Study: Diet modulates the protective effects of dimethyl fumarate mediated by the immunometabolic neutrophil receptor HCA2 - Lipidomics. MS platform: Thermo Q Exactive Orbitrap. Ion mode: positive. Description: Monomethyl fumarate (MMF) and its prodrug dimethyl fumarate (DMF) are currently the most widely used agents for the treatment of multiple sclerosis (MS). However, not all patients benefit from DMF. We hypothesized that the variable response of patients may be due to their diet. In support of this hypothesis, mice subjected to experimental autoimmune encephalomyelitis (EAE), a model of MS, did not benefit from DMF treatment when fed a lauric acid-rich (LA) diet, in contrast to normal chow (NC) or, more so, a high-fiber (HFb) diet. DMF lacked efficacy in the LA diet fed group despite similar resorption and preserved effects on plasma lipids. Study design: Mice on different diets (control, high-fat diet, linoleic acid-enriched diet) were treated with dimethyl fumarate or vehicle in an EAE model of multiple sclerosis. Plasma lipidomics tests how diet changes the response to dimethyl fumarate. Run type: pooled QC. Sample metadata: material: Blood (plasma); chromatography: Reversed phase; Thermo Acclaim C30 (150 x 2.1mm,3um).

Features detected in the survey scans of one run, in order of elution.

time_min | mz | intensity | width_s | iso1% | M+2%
10.83 | 2401.752 | 2.9e6 | 14 | - | -
10.83 | 1609.198 | 2.6e6 | 20 | - | -
10.83 | 2414.755 | 2.4e6 | 14 | 172 | -
10.83 | 819.584 | 2.1e6 | 14 | - | -
10.89 | 2440.771 | 1.3e7 | 13 | 118 | -
10.89 | 2430.281 | 1.1e7 | 10 | 221 | -
10.89 | 2427.765 | 9.5e6 | 17 | 141 | -
10.89 | 757.624 | 8.0e6 | 14 | 44 | -
10.89 | 792.558 | 7.6e6 | 14 | 53 | -
10.89 | 2011.470 | 7.1e6 | 14 | 100 | -
10.89 | 2432.790 | 7.0e6 | 10 | - | -
10.89 | 2417.776 | 7.0e6 | 14 | - | -
10.89 | 2000.477 | 6.5e6 | 14 | - | -
10.89 | 1612.151 | 5.5e6 | 14 | 99 | 50
10.89 | 1602.144 | 5.0e6 | 14 | 93 | -
10.89 | 2443.789 | 4.8e6 | 13 | - | -
10.89 | 2407.791 | 4.1e6 | 14 | - | -
10.89 | 1620.688 | 3.6e6 | 13 | - | -
10.89 | 1636.153 | 2.4e6 | 20 | - | -
10.89 | 2044.464 | 2.2e6 | 13 | - | -
10.89 | 2039.987 | 1.5e6 | 13 | - | -
10.89 | 768.550 | 1.0e6 | 17 | - | -
10.95 | 2451.769 | 8.7e6 | 13 | - | -
10.95 | 2046.975 | 6.6e6 | 13 | 220 | -
10.95 | 2022.463 | 4.9e6 | 17 | 148 | -
10.95 | 1647.653 | 4.6e6 | 13 | - | -
10.95 | 2014.991 | 2.0e6 | 13 | - | -
11.00 | 1237.379 | 9.8e6 | 13 | 135 | -
11.00 | 1631.181 | 9.5e6 | 13 | 130 | -
11.00 | 1226.386 | 7.0e6 | 17 | 111 | -
11.00 | 796.618 | 7.0e6 | 23 | 51 | -
11.00 | 2035.469 | 5.3e6 | 13 | 161 | -
11.00 | 1617.672 | 3.6e6 | 10 | - | -
11.00 | 848.553 | 3.1e6 | 13 | - | -
11.00 | 1212.372 | 2.4e6 | 17 | - | -
11.05 | 1214.385 | 4.3e6 | 20 | 94 | -
11.05 | 748.588 | 4.1e6 | 12 | - | -
11.05 | 848.618 | 3.1e6 | 9 | - | -
11.10 | 906.608 | 1.3e7 | 13 | 53 | -
11.10 | 2393.277 | 1.1e7 | 20 | 95 | -
11.10 | 2392.771 | 1.0e7 | 26 | 107 | 81
11.10 | 2383.774 | 9.3e6 | 26 | - | -
11.10 | 634.540 | 7.7e6 | 10 | 58 | -
11.10 | 599.504 | 5.2e6 | 17 | - | -
11.10 | 1999.970 | 4.5e6 | 26 | - | -
11.10 | 718.536 | 4.0e6 | 12 | - | -
11.10 | 577.517 | 2.3e6 | 13 | - | -
11.15 | 1571.980 | 7.8e6 | 13 | 104 | -
11.15 | 2763.082 | 7.5e6 | 13 | 95 | 53
11.15 | 1504.124 | 3.6e6 | 17 | - | -
11.15 | 393.043 | 3.4e6 | 13 | 54 | -
11.15 | 393.293 | 3.1e6 | 17 | - | -
11.15 | 269.918 | 1.5e6 | 13 | - | -
11.22 | 2371.776 | 9.9e6 | 17 | - | -
11.22 | 1964.994 | 9.3e6 | 13 | 272 | -
11.22 | 786.720 | 7.6e6 | 17 | - | -
11.22 | 2751.589 | 7.4e6 | 13 | 104 | -
11.22 | 1975.977 | 7.3e6 | 17 | 252 | -
11.22 | 1572.409 | 6.3e6 | 13 | 105 | -
11.22 | 786.742 | 5.6e6 | 17 | - | -
11.22 | 2773.560 | 4.7e6 | 17 | 188 | -
11.22 | 1573.371 | 4.3e6 | 13 | - | -
11.22 | 1572.025 | 4.1e6 | 13 | 130 | -
11.22 | 786.847 | 3.5e6 | 17 | - | -
11.22 | 2378.769 | 2.7e6 | 20 | - | -
11.22 | 2368.270 | 2.3e6 | 17 | 185 | -
11.22 | 262.085 | 1.8e6 | 13 | - | -
11.22 | 2643.971 | 1.6e6 | 13 | - | -
11.22 | 269.847 | 1.4e6 | 13 | - | -
11.22 | 262.140 | 9.7e5 | 13 | - | -
11.27 | 1583.185 | 9.8e6 | 26 | 186 | -
11.27 | 1986.967 | 9.2e6 | 20 | 209 | -
11.27 | 1190.392 | 6.8e6 | 20 | 142 | -
11.27 | 2762.581 | 5.2e6 | 17 | 130 | 107
11.27 | 1530.138 | 4.0e6 | 20 | 66 | -
11.27 | 2773.072 | 3.4e6 | 13 | 262 | -
11.27 | 797.590 | 3.4e6 | 49 | 114 | -
11.27 | 2414.757 | 2.2e6 | 13 | - | -
11.27 | 264.527 | 1.9e6 | 13 | - | -
11.27 | 264.639 | 1.7e6 | 13 | - | -
11.32 | 2022.463 | 4.0e6 | 20 | - | -
11.32 | 1560.196 | 3.1e6 | 24 | 93 | 36
11.32 | 2022.961 | 2.7e6 | 10 | 75 | -
11.32 | 1605.201 | 1.8e6 | 14 | 127 | -
11.38 | 1201.381 | 1.2e7 | 21 | 141 | -
11.38 | 798.599 | 1.2e7 | 21 | 51 | -
11.38 | 1576.125 | 5.8e6 | 10 | 133 | -
11.38 | 1585.649 | 4.7e6 | 10 | - | -
11.38 | 1628.669 | 3.8e6 | 14 | - | -
11.38 | 1651.169 | 2.9e6 | 14 | - | -
11.38 | 637.554 | 2.8e6 | 14 | - | -
11.38 | 1579.139 | 2.5e6 | 10 | 102 | -
11.38 | 1606.681 | 2.4e6 | 10 | - | -
11.38 | 1637.163 | 1.5e6 | 14 | - | -
11.38 | 735.571 | 1.3e6 | 34 | - | -
11.38 | 1611.153 | 1.2e6 | 10 | - | -
11.44 | 605.550 | 1.1e7 | 14 | 38 | -
11.44 | 1662.162 | 4.0e6 | 17 | 100 | 60
11.44 | 824.558 | 3.8e6 | 23 | 55 | -
11.44 | 809.085 | 3.4e6 | 17 | - | -
